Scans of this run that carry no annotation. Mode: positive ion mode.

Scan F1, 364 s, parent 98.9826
m/e & rel. int. \\
98.985 & 1000 \\

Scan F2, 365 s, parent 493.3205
m/e & rel. int. \\
156.082 & 67 \\
171.066 & 44 \\
181.084 & 46 \\
183.825 & 50 \\
198.866 & 46 \\
221.116 & 35 \\
227.120 & 44 \\
268.888 & 40 \\
281.820 & 53 \\
312.711 & 49 \\
381.166 & 40 \\
454.936 & 42 \\
491.260 & 54 \\
493.313 & 1000 \\

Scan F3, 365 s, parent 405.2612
m/e & rel. int. \\
155.070 & 952 \\
231.097 & 1000 \\
278.179 & 905 \\
341.240 & 619 \\
381.165 & 714 \\
402.915 & 785 \\

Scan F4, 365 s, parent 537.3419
m/e & rel. int. \\
164.922 & 123 \\
179.970 & 108 \\
183.960 & 92 \\
228.131 & 88 \\
230.130 & 78 \\
265.986 & 58 \\
284.151 & 78 \\
287.151 & 91 \\
349.105 & 58 \\
371.163 & 66 \\
466.292 & 59 \\
474.014 & 58 \\
479.153 & 72 \\
537.336 & 1000 \\

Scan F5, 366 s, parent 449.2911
m/e & rel. int. \\
258.044 & 87 \\
296.305 & 151 \\
393.355 & 228 \\
428.010 & 155 \\
432.290 & 50 \\
449.289 & 1000 \\

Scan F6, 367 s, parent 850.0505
m/e & rel. int. \\
171.072 & 110 \\
204.076 & 181 \\
230.925 & 115 \\
277.106 & 120 \\
366.955 & 139 \\
381.948 & 115 \\
384.309 & 115 \\
411.942 & 232 \\
675.982 & 317 \\
807.820 & 117 \\
807.905 & 176 \\
808.003 & 1000 \\
809.008 & 211 \\
810.001 & 115 \\

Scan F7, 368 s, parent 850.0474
m/e & rel. int. \\
180.888 & 109 \\
248.924 & 95 \\
275.018 & 111 \\
319.940 & 147 \\
370.968 & 141 \\
419.971 & 127 \\
431.855 & 118 \\
451.954 & 107 \\
479.226 & 116 \\
807.830 & 120 \\
808.006 & 1000 \\
809.010 & 175 \\
811.013 & 129 \\
850.044 & 340 \\

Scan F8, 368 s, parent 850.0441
m/e & rel. int. \\
236.968 & 163 \\
238.944 & 152 \\
299.923 & 205 \\
307.110 & 146 \\
311.978 & 155 \\
312.166 & 143 \\
563.950 & 194 \\
566.748 & 146 \\
655.838 & 149 \\
675.916 & 138 \\
675.976 & 250 \\
807.917 & 152 \\
808.009 & 1000 \\
809.995 & 185 \\

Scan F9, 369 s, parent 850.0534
m/e & rel. int. \\
226.958 & 130 \\
230.120 & 177 \\
245.118 & 135 \\
317.941 & 159 \\
320.926 & 148 \\
411.936 & 133 \\
530.494 & 141 \\
583.949 & 276 \\
655.980 & 203 \\
675.896 & 240 \\
675.990 & 169 \\
807.987 & 1000 \\
809.014 & 219 \\
850.059 & 284 \\

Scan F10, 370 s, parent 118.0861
m/e & rel. int. \\
89.190 & 188 \\
118.087 & 1000 \\

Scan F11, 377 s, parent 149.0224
m/e & rel. int. \\
148.035 & 185 \\
148.987 & 170 \\
149.020 & 1000 \\
149.076 & 212 \\
149.169 & 42 \\

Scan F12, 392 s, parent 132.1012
m/e & rel. int. \\
86.098 & 310 \\
132.102 & 1000 \\

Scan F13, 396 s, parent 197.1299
m/e & rel. int. \\
124.098 & 41 \\
169.139 & 37 \\
170.133 & 33 \\
174.974 & 35 \\
197.131 & 1000 \\

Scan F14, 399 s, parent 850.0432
m/e & rel. int. \\
136.051 & 168 \\
194.005 & 189 \\
234.963 & 119 \\
253.227 & 145 \\
319.933 & 220 \\
361.178 & 140 \\
521.970 & 124 \\
543.961 & 178 \\
563.984 & 173 \\
675.988 & 299 \\
807.888 & 269 \\
808.002 & 1000 \\
808.925 & 135 \\
809.019 & 271 \\

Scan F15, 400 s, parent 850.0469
m/e & rel. int. \\
131.833 & 93 \\
173.137 & 104 \\
309.970 & 101 \\
340.955 & 88 \\
501.021 & 88 \\
519.752 & 99 \\
543.901 & 99 \\
615.336 & 106 \\
655.943 & 106 \\
676.003 & 117 \\
808.003 & 1000 \\
809.019 & 155 \\
810.002 & 122 \\
850.034 & 98 \\

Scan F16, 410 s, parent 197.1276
m/e & rel. int. \\
91.055 & 41 \\
98.045 & 107 \\
169.138 & 138 \\
172.957 & 38 \\
197.124 & 1000 \\

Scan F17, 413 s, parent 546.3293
m/e & rel. int. \\
263.047 & 424 \\
264.044 & 68 \\
267.118 & 84 \\
319.110 & 228 \\
320.123 & 120 \\
375.124 & 71 \\
375.175 & 988 \\
375.990 & 75 \\
376.177 & 190 \\
431.234 & 221 \\
432.234 & 165 \\
453.203 & 68 \\
487.298 & 1000 \\
488.303 & 241 \\

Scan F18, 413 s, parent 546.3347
m/e & rel. int. \\
263.044 & 390 \\
264.043 & 120 \\
268.951 & 53 \\
319.107 & 375 \\
321.112 & 85 \\
365.665 & 53 \\
375.174 & 641 \\
376.179 & 211 \\
431.177 & 55 \\
431.235 & 353 \\
487.295 & 1000 \\
488.306 & 252 \\
489.306 & 102 \\
509.304 & 67 \\

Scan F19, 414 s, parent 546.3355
m/e & rel. int. \\
167.796 & 75 \\
263.014 & 68 \\
263.048 & 605 \\
319.069 & 77 \\
319.101 & 137 \\
320.123 & 94 \\
375.140 & 235 \\
375.172 & 802 \\
376.176 & 261 \\
431.237 & 227 \\
432.223 & 62 \\
487.296 & 1000 \\
488.296 & 145 \\
489.310 & 228 \\

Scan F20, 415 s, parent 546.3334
m/e & rel. int. \\
119.089 & 92 \\
263.050 & 541 \\
264.011 & 80 \\
319.111 & 404 \\
375.174 & 723 \\
376.182 & 112 \\
395.151 & 73 \\
431.230 & 284 \\
441.266 & 78 \\
487.296 & 1000 \\
488.273 & 242 \\
488.300 & 302 \\
489.300 & 78 \\
509.292 & 74 \\

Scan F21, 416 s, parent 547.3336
m/e & rel. int. \\
201.108 & 125 \\
263.049 & 344 \\
278.137 & 149 \\
319.112 & 804 \\
320.115 & 125 \\
375.173 & 834 \\
376.134 & 223 \\
376.173 & 463 \\
431.230 & 787 \\
487.294 & 1000 \\
488.294 & 703 \\
509.226 & 176 \\
509.266 & 281 \\
547.337 & 128 \\

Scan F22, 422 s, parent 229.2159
m/e & rel. int. \\
118.079 & 216 \\
121.101 & 216 \\
131.114 & 50 \\
173.080 & 189 \\
181.106 & 216 \\
191.181 & 212 \\
204.994 & 216 \\
211.111 & 459 \\
229.212 & 1000 \\

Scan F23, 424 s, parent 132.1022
m/e & rel. int. \\
86.098 & 305 \\
132.099 & 1000 \\

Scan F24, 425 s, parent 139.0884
m/e & rel. int. \\
98.984 & 244 \\
139.088 & 1000 \\

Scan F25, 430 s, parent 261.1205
m/e & rel. int. \\
136.051 & 170 \\
261.121 & 1000 \\

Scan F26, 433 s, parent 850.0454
m/e & rel. int. \\
116.070 & 208 \\
201.118 & 187 \\
227.917 & 180 \\
246.931 & 226 \\
299.930 & 159 \\
319.937 & 291 \\
341.257 & 168 \\
353.253 & 263 \\
431.953 & 156 \\
605.384 & 165 \\
675.972 & 156 \\
808.010 & 1000 \\
809.001 & 297 \\
850.038 & 297 \\

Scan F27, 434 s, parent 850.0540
m/e & rel. int. \\
258.965 & 95 \\
299.932 & 153 \\
317.955 & 101 \\
319.927 & 86 \\
378.785 & 90 \\
392.955 & 99 \\
439.996 & 114 \\
552.009 & 99 \\
573.261 & 114 \\
675.980 & 99 \\
807.927 & 164 \\
808.010 & 1000 \\
808.959 & 213 \\
809.014 & 331 \\

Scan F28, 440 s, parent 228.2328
m/e & rel. int. \\
95.082 & 113 \\
111.118 & 209 \\
188.092 & 72 \\
211.107 & 113 \\
228.229 & 1000 \\

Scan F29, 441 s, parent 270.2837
m/e & rel. int. \\
97.087 & 227 \\
172.163 & 363 \\
183.142 & 545 \\
211.152 & 1000 \\
228.239 & 1000 \\

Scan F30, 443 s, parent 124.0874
m/e & rel. int. \\
124.089 & 1000 \\

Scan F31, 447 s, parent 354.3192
m/e & rel. int. \\
116.054 & 165 \\
143.104 & 125 \\
148.093 & 135 \\
256.218 & 185 \\
269.903 & 145 \\
298.195 & 145 \\
313.068 & 129 \\
313.287 & 162 \\
314.292 & 142 \\
331.260 & 132 \\
331.305 & 1000 \\
332.246 & 191 \\
332.294 & 195 \\
349.317 & 116 \\

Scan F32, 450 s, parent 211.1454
m/e & rel. int. \\
183.148 & 164 \\
211.144 & 1000 \\

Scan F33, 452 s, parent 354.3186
m/e & rel. int. \\
131.094 & 130 \\
142.951 & 162 \\
193.096 & 109 \\
201.129 & 165 \\
222.869 & 101 \\
307.059 & 106 \\
313.289 & 112 \\
318.800 & 152 \\
329.003 & 106 \\
331.270 & 112 \\
331.301 & 1000 \\
332.301 & 351 \\
349.319 & 144 \\
354.321 & 535 \\

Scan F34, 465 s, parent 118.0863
m/e & rel. int. \\
102.451 & 31 \\
118.090 & 1000 \\

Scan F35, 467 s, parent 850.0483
m/e & rel. int. \\
173.991 & 215 \\
227.935 & 211 \\
237.959 & 204 \\
320.863 & 148 \\
340.956 & 326 \\
362.192 & 152 \\
436.900 & 159 \\
584.022 & 256 \\
675.931 & 207 \\
675.981 & 307 \\
695.973 & 204 \\
808.009 & 1000 \\
808.141 & 237 \\
850.053 & 708 \\

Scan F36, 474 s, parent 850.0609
m/e & rel. int. \\
227.929 & 157 \\
267.915 & 119 \\
280.938 & 119 \\
297.189 & 142 \\
432.913 & 134 \\
503.955 & 114 \\
635.968 & 152 \\
655.989 & 112 \\
675.984 & 209 \\
807.902 & 149 \\
808.006 & 1000 \\
809.018 & 244 \\
846.906 & 107 \\
850.069 & 318 \\

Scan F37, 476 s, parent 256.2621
m/e & rel. int. \\
171.972 & 754 \\
197.100 & 541 \\
197.125 & 1000 \\
203.188 & 558 \\
210.017 & 803 \\
219.209 & 902 \\
239.249 & 459 \\

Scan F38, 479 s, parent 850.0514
m/e & rel. int. \\
179.135 & 99 \\
238.976 & 92 \\
250.908 & 109 \\
328.965 & 122 \\
409.718 & 99 \\
441.980 & 96 \\
451.895 & 109 \\
594.571 & 113 \\
656.092 & 103 \\
675.985 & 156 \\
784.527 & 99 \\
807.999 & 1000 \\
808.998 & 101 \\
810.010 & 148 \\

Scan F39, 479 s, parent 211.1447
m/e & rel. int. \\
98.060 & 162 \\
149.982 & 33 \\
183.147 & 503 \\
195.107 & 156 \\
211.147 & 1000 \\

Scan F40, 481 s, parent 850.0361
m/e & rel. int. \\
175.984 & 134 \\
226.999 & 111 \\
299.926 & 123 \\
381.252 & 146 \\
557.190 & 108 \\
563.936 & 141 \\
564.963 & 108 \\
675.980 & 204 \\
806.444 & 149 \\
807.905 & 121 \\
807.996 & 1000 \\
809.000 & 267 \\
809.981 & 249 \\
850.043 & 511 \\

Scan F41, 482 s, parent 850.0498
m/e & rel. int. \\
149.125 & 244 \\
248.915 & 204 \\
267.995 & 188 \\
359.948 & 184 \\
386.941 & 192 \\
563.989 & 184 \\
675.960 & 184 \\
807.806 & 296 \\
807.869 & 268 \\
808.000 & 1000 \\
809.012 & 412 \\
809.970 & 184 \\
815.777 & 216 \\
850.042 & 868 \\

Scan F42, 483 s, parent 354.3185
m/e & rel. int. \\
100.114 & 375 \\
116.062 & 388 \\
145.106 & 289 \\
203.087 & 276 \\
212.092 & 316 \\
289.236 & 289 \\
293.176 & 270 \\
314.295 & 375 \\
331.275 & 355 \\
331.303 & 1000 \\
331.766 & 197 \\
349.297 & 382 \\
350.214 & 382 \\
352.729 & 230 \\

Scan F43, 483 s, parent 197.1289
m/e & rel. int. \\
100.077 & 232 \\
106.056 & 49 \\
166.008 & 197 \\
169.134 & 414 \\
197.125 & 1000 \\

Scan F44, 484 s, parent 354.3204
m/e & rel. int. \\
77.005 & 189 \\
95.015 & 269 \\
96.013 & 203 \\
131.064 & 385 \\
132.081 & 182 \\
147.082 & 192 \\
161.062 & 154 \\
174.143 & 147 \\
261.254 & 164 \\
313.295 & 297 \\
331.258 & 248 \\
331.302 & 1000 \\
349.314 & 150 \\
352.258 & 220 \\

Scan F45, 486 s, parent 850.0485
m/e & rel. int. \\
225.910 & 158 \\
227.938 & 132 \\
247.931 & 142 \\
258.949 & 119 \\
269.148 & 130 \\
270.963 & 171 \\
319.933 & 199 \\
431.931 & 205 \\
563.921 & 135 \\
675.978 & 197 \\
711.960 & 148 \\
807.910 & 163 \\
808.008 & 1000 \\
850.056 & 479 \\

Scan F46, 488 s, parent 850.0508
m/e & rel. int. \\
190.912 & 57 \\
231.146 & 66 \\
251.916 & 72 \\
328.169 & 73 \\
359.900 & 62 \\
359.937 & 86 \\
441.992 & 60 \\
564.007 & 64 \\
655.930 & 69 \\
675.995 & 142 \\
807.945 & 256 \\
808.000 & 1000 \\
809.007 & 109 \\
848.050 & 59 \\

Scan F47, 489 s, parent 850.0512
m/e & rel. int. \\
236.951 & 72 \\
237.947 & 84 \\
245.940 & 63 \\
299.912 & 69 \\
305.171 & 84 \\
380.011 & 65 \\
472.938 & 104 \\
543.973 & 169 \\
571.572 & 97 \\
580.545 & 74 \\
655.991 & 118 \\
675.987 & 109 \\
808.001 & 1000 \\
809.019 & 160 \\

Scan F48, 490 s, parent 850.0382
m/e & rel. int. \\
237.113 & 138 \\
240.974 & 109 \\
246.915 & 123 \\
247.934 & 123 \\
286.803 & 133 \\
299.923 & 169 \\
392.926 & 97 \\
497.221 & 128 \\
543.995 & 131 \\
583.900 & 94 \\
647.551 & 123 \\
655.995 & 123 \\
808.002 & 1000 \\
809.025 & 240 \\

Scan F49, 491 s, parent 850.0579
m/e & rel. int. \\
247.879 & 189 \\
259.947 & 210 \\
297.076 & 151 \\
299.923 & 195 \\
319.938 & 254 \\
472.972 & 219 \\
523.943 & 231 \\
543.951 & 234 \\
563.983 & 163 \\
675.979 & 414 \\
695.878 & 175 \\
807.995 & 1000 \\
809.006 & 523 \\
850.053 & 373 \\

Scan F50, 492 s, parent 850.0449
m/e & rel. int. \\
228.916 & 102 \\
235.873 & 120 \\
257.943 & 116 \\
317.935 & 120 \\
319.891 & 102 \\
328.938 & 111 \\
421.281 & 119 \\
472.952 & 94 \\
482.153 & 102 \\
563.979 & 129 \\
655.978 & 196 \\
675.975 & 130 \\
808.007 & 1000 \\
808.994 & 155 \\

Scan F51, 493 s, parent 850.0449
m/e & rel. int. \\
182.943 & 133 \\
220.861 & 105 \\
247.038 & 101 \\
329.935 & 107 \\
460.979 & 119 \\
471.963 & 107 \\
523.962 & 99 \\
563.978 & 168 \\
675.981 & 259 \\
677.972 & 181 \\
807.890 & 232 \\
808.005 & 1000 \\
808.978 & 271 \\
850.051 & 406 \\

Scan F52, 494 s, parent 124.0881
m/e & rel. int. \\
123.094 & 277 \\
124.031 & 131 \\
124.043 & 131 \\
124.087 & 1000 \\

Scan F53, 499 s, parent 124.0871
m/e & rel. int. \\
123.085 & 191 \\
124.088 & 1000 \\

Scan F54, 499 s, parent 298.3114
m/e & rel. int. \\
256.218 & 62 \\
280.986 & 55 \\
298.314 & 1000 \\

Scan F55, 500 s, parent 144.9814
m/e & rel. int. \\
121.967 & 772 \\
144.984 & 1000 \\

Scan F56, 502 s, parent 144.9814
m/e & rel. int. \\
100.075 & 114 \\
121.943 & 93 \\
121.966 & 783 \\
131.965 & 109 \\
144.983 & 1000 \\

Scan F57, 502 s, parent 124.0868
m/e & rel. int. \\
123.095 & 172 \\
124.060 & 110 \\
124.087 & 1000 \\

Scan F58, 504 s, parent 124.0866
m/e & rel. int. \\
123.093 & 119 \\
123.966 & 46 \\
124.036 & 89 \\
124.088 & 1000 \\

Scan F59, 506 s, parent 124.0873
m/e & rel. int. \\
123.094 & 129 \\
124.087 & 1000 \\
124.241 & 21 \\

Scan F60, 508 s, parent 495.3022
m/e & rel. int. \\
147.068 & 173 \\
228.921 & 52 \\
232.862 & 62 \\
254.249 & 127 \\
258.243 & 101 \\
284.810 & 134 \\
285.797 & 127 \\
302.828 & 114 \\
354.261 & 189 \\
429.362 & 65 \\
475.395 & 192 \\
492.260 & 153 \\
492.479 & 140 \\
495.300 & 1000 \\

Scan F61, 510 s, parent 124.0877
m/e & rel. int. \\
109.470 & 19 \\
124.087 & 1000 \\

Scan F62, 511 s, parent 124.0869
m/e & rel. int. \\
123.076 & 56 \\
124.055 & 107 \\
124.087 & 1000 \\
124.120 & 62 \\

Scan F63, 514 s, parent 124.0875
m/e & rel. int. \\
105.071 & 82 \\
124.086 & 1000 \\

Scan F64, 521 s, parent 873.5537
m/e & rel. int. \\
271.234 & 46 \\
314.269 & 30 \\
405.094 & 38 \\
405.136 & 55 \\
442.306 & 29 \\
512.701 & 28 \\
563.050 & 34 \\
617.295 & 76 \\
617.323 & 70 \\
618.329 & 44 \\
659.371 & 91 \\
660.366 & 51 \\
747.361 & 29 \\
873.552 & 1000 \\

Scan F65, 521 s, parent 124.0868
m/e & rel. int. \\
123.094 & 134 \\
124.053 & 66 \\
124.087 & 1000 \\
124.191 & 45 \\

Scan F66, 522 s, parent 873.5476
m/e & rel. int. \\
173.114 & 99 \\
213.121 & 108 \\
271.241 & 68 \\
347.094 & 87 \\
405.113 & 76 \\
455.190 & 67 \\
529.373 & 63 \\
565.524 & 61 \\
617.326 & 245 \\
618.295 & 61 \\
618.338 & 72 \\
659.354 & 322 \\
869.586 & 75 \\
873.555 & 1000 \\

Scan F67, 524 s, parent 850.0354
m/e & rel. int. \\
190.900 & 110 \\
219.111 & 81 \\
228.904 & 66 \\
399.252 & 64 \\
429.968 & 74 \\
524.015 & 64 \\
544.977 & 71 \\
675.968 & 172 \\
807.763 & 68 \\
807.839 & 103 \\
807.882 & 127 \\
808.001 & 1000 \\
808.948 & 126 \\
850.046 & 269 \\

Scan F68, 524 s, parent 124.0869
m/e & rel. int. \\
123.094 & 157 \\
123.966 & 48 \\
124.059 & 52 \\
124.086 & 1000 \\

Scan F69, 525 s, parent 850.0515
m/e & rel. int. \\
215.130 & 156 \\
227.911 & 110 \\
267.996 & 156 \\
284.789 & 139 \\
319.920 & 209 \\
339.936 & 121 \\
431.945 & 145 \\
442.001 & 110 \\
453.930 & 121 \\
563.948 & 165 \\
695.984 & 130 \\
807.982 & 1000 \\
809.000 & 379 \\
850.060 & 355 \\

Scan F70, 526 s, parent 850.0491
m/e & rel. int. \\
236.967 & 240 \\
254.952 & 108 \\
291.934 & 148 \\
359.933 & 94 \\
380.953 & 94 \\
482.981 & 118 \\
563.977 & 146 \\
675.979 & 193 \\
807.834 & 126 \\
807.908 & 228 \\
807.998 & 1000 \\
809.007 & 311 \\
810.007 & 140 \\
850.051 & 268 \\

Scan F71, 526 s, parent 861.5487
m/e & rel. int. \\
163.113 & 489 \\
415.172 & 932 \\
416.174 & 255 \\
471.239 & 918 \\
472.238 & 264 \\
527.296 & 1000 \\
528.307 & 317 \\
581.242 & 282 \\
637.297 & 437 \\
693.368 & 796 \\
694.365 & 264 \\
731.425 & 254 \\
749.427 & 890 \\
750.421 & 333 \\

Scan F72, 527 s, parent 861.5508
m/e & rel. int. \\
415.137 & 360 \\
415.173 & 1000 \\
416.180 & 386 \\
471.235 & 716 \\
472.248 & 218 \\
527.301 & 645 \\
583.366 & 182 \\
637.291 & 294 \\
675.313 & 223 \\
693.331 & 339 \\
694.352 & 280 \\
732.419 & 275 \\
749.431 & 860 \\
750.438 & 258 \\

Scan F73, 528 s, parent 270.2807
m/e & rel. int. \\
97.090 & 133 \\
270.281 & 1000 \\

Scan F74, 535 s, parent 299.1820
m/e & rel. int. \\
182.081 & 182 \\
275.973 & 232 \\
297.237 & 247 \\
299.185 & 1000 \\

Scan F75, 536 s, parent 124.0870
m/e & rel. int. \\
123.093 & 84 \\
123.964 & 51 \\
124.061 & 111 \\
124.087 & 1000 \\

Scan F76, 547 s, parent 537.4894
m/e & rel. int. \\
109.101 & 64 \\
123.121 & 60 \\
125.137 & 53 \\
238.847 & 57 \\
267.267 & 41 \\
282.257 & 51 \\
282.281 & 80 \\
283.278 & 47 \\
284.265 & 37 \\
299.306 & 46 \\
475.303 & 87 \\
532.503 & 37 \\
535.416 & 58 \\
537.488 & 1000 \\

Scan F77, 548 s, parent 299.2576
m/e & rel. int. \\
111.110 & 1000 \\
218.101 & 700 \\
285.155 & 480 \\

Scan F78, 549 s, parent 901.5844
m/e & rel. int. \\
299.266 & 40 \\
313.264 & 33 \\
315.274 & 54 \\
405.134 & 115 \\
617.292 & 51 \\
617.332 & 49 \\
645.260 & 41 \\
645.346 & 68 \\
646.349 & 42 \\
659.297 & 52 \\
659.373 & 91 \\
660.363 & 34 \\
897.648 & 37 \\
901.590 & 1000 \\

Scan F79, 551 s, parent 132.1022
m/e & rel. int. \\
86.094 & 150 \\
121.950 & 90 \\
132.104 & 1000 \\

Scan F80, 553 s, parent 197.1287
m/e & rel. int. \\
80.943 & 35 \\
98.105 & 31 \\
154.127 & 13 \\
169.134 & 109 \\
179.108 & 22 \\
197.131 & 1000 \\

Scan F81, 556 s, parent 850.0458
m/e & rel. int. \\
187.088 & 77 \\
190.161 & 70 \\
297.092 & 92 \\
297.936 & 99 \\
338.937 & 66 \\
480.011 & 97 \\
526.678 & 86 \\
552.019 & 86 \\
675.982 & 104 \\
695.994 & 75 \\
790.035 & 72 \\
808.007 & 1000 \\
809.005 & 341 \\
850.050 & 344 \\

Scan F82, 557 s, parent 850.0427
m/e & rel. int. \\
118.096 & 77 \\
234.161 & 80 \\
287.977 & 91 \\
319.929 & 77 \\
359.949 & 79 \\
371.096 & 114 \\
451.947 & 86 \\
563.957 & 90 \\
585.875 & 97 \\
655.982 & 91 \\
675.978 & 232 \\
808.005 & 1000 \\
808.992 & 253 \\
810.005 & 81 \\

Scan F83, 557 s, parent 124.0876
m/e & rel. int. \\
123.095 & 123 \\
124.038 & 73 \\
124.087 & 1000 \\

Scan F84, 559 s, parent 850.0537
m/e & rel. int. \\
100.047 & 81 \\
175.126 & 135 \\
175.993 & 150 \\
233.178 & 170 \\
246.925 & 95 \\
495.960 & 94 \\
542.494 & 106 \\
656.986 & 86 \\
675.994 & 166 \\
676.957 & 74 \\
807.919 & 95 \\
808.000 & 1000 \\
809.006 & 118 \\
850.050 & 486 \\

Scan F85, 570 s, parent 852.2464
m/e & rel. int. \\
266.981 & 239 \\
281.056 & 239 \\
285.007 & 461 \\
299.054 & 385 \\
355.070 & 774 \\
356.074 & 449 \\
371.107 & 708 \\
372.086 & 259 \\
375.073 & 282 \\
429.082 & 331 \\
430.088 & 300 \\
445.116 & 343 \\
808.001 & 1000 \\
850.049 & 278 \\

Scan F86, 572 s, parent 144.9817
m/e & rel. int. \\
116.963 & 45 \\
121.965 & 882 \\
144.981 & 1000 \\

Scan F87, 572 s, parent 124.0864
m/e & rel. int. \\
124.055 & 130 \\
124.087 & 1000 \\
124.200 & 13 \\

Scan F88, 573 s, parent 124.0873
m/e & rel. int. \\
123.094 & 181 \\
123.969 & 25 \\
124.088 & 1000 \\
124.217 & 15 \\

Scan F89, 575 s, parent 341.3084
m/e & rel. int. \\
209.117 & 1000 \\
298.104 & 667 \\

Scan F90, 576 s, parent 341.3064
m/e & rel. int. \\
95.085 & 48 \\
109.095 & 138 \\
167.098 & 88 \\
232.024 & 36 \\
245.127 & 93 \\
285.273 & 39 \\
339.399 & 70 \\
341.306 & 1000 \\

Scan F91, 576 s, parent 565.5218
m/e & rel. int. \\
85.096 & 152 \\
97.054 & 111 \\
123.112 & 111 \\
179.069 & 121 \\
265.151 & 132 \\
267.275 & 154 \\
282.265 & 126 \\
299.305 & 163 \\
309.344 & 111 \\
310.311 & 156 \\
561.499 & 63 \\
563.358 & 43 \\
565.516 & 1000 \\

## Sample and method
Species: Staphylococcus epidermidis
Mass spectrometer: maXis
Material: bacterial culture supernatant extract
Extract: methanol
Setting: healthy human skin isolate
Medium: Tryptic Soy Broth
Data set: Staphylococcus healthy skin isolates
Repository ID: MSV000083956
